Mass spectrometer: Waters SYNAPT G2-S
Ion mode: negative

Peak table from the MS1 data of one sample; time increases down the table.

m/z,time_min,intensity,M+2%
595.124,3.03,6.6e2,-
793.243,3.03,5.1e2,-
687.182,3.03,3.8e2,-
693.103,3.05,3.2e3,9
253.034,3.05,3.0e3,-
737.174,3.05,2.3e3,-
893.167,3.05,1.9e3,-
545.057,3.05,1.7e3,-
130.998,3.05,1.3e3,-
682.073,3.05,1.1e3,-
380.171,3.05,9.6e2,-
701.124,3.05,8.9e2,-
715.085,3.05,8.4e2,-
121.029,3.05,7.7e2,-
845.244,3.05,7.2e2,-
129.092,3.05,6.5e2,-
684.146,3.05,6.1e2,-
470.071,3.05,4.2e2,-
275.023,3.05,3.7e2,-
404.162,3.05,3.4e2,-
667.214,3.07,3.3e3,-
397.147,3.07,1.2e3,-
547.012,3.07,1.2e3,-
665.201,3.07,1.0e3,-
287.147,3.07,1.0e3,-
849.265,3.07,9.2e2,-
137.024,3.07,9.2e2,-
101.024,3.07,4.8e2,-
254.980,3.07,4.4e2,-
341.086,3.07,3.9e2,-
851.280,3.07,3.5e2,-
128.107,3.08,4.4e3,-
809.238,3.08,4.3e3,-
620.190,3.08,2.6e3,-
933.136,3.08,2.4e3,-
199.097,3.08,2.2e3,-
881.203,3.08,1.5e3,-
923.177,3.08,1.3e3,-
103.003,3.08,1.3e3,-
346.129,3.08,5.9e2,-
181.049,3.08,5.7e2,-
190.017,3.08,3.9e2,-
405.206,3.08,3.6e2,-
169.123,3.08,3.0e2,-
429.080,3.08,3.0e2,-
670.172,3.08,2.7e2,-
320.115,3.10,4.2e3,7
367.181,3.10,3.3e3,-
469.069,3.10,2.7e3,-
332.114,3.10,2.1e3,-
433.109,3.10,2.0e3,-
309.099,3.10,1.4e3,-
658.141,3.10,1.3e3,-
359.131,3.10,1.2e3,-
258.133,3.10,8.0e2,-
935.141,3.10,7.1e2,-
231.085,3.10,4.2e2,-
289.163,3.12,2.2e3,-
223.060,3.12,1.3e3,-
375.126,3.12,1.1e3,-
209.045,3.12,1.0e3,-
229.107,3.12,4.9e2,-
319.210,3.12,4.2e2,-
411.125,3.12,3.9e2,-
150.092,3.12,3.1e2,-
342.095,3.12,2.9e2,-
399.162,3.15,2.9e3,-
211.060,3.15,2.1e3,-
307.137,3.15,1.8e3,-
133.068,3.15,8.8e2,-
124.007,3.15,7.1e2,-
417.172,3.15,5.3e2,-
269.100,3.15,5.2e2,-
257.139,3.15,3.4e2,-
195.065,3.15,2.5e2,-
262.110,3.16,2.5e3,-
431.187,3.16,1.6e3,-
287.148,3.16,1.4e3,-
547.140,3.16,7.3e2,-
315.179,3.16,6.1e2,-
192.067,3.16,5.2e2,-
429.169,3.16,5.2e2,-
239.056,3.16,3.4e2,-
372.143,3.16,3.2e2,-
346.156,3.16,2.7e2,-
401.141,3.16,2.6e2,-
297.169,3.16,2.6e2,-
248.092,3.18,4.5e3,-
358.147,3.18,3.2e3,-
403.194,3.18,2.1e3,-
171.102,3.18,1.7e3,-
164.071,3.18,1.4e3,-
243.123,3.18,1.2e3,-
162.023,3.18,1.1e3,-
382.188,3.18,8.0e2,-
199.133,3.18,6.6e2,-
253.054,3.18,6.5e2,-
309.134,3.18,5.8e2,-
238.107,3.18,5.8e2,-
371.078,3.18,5.5e2,-
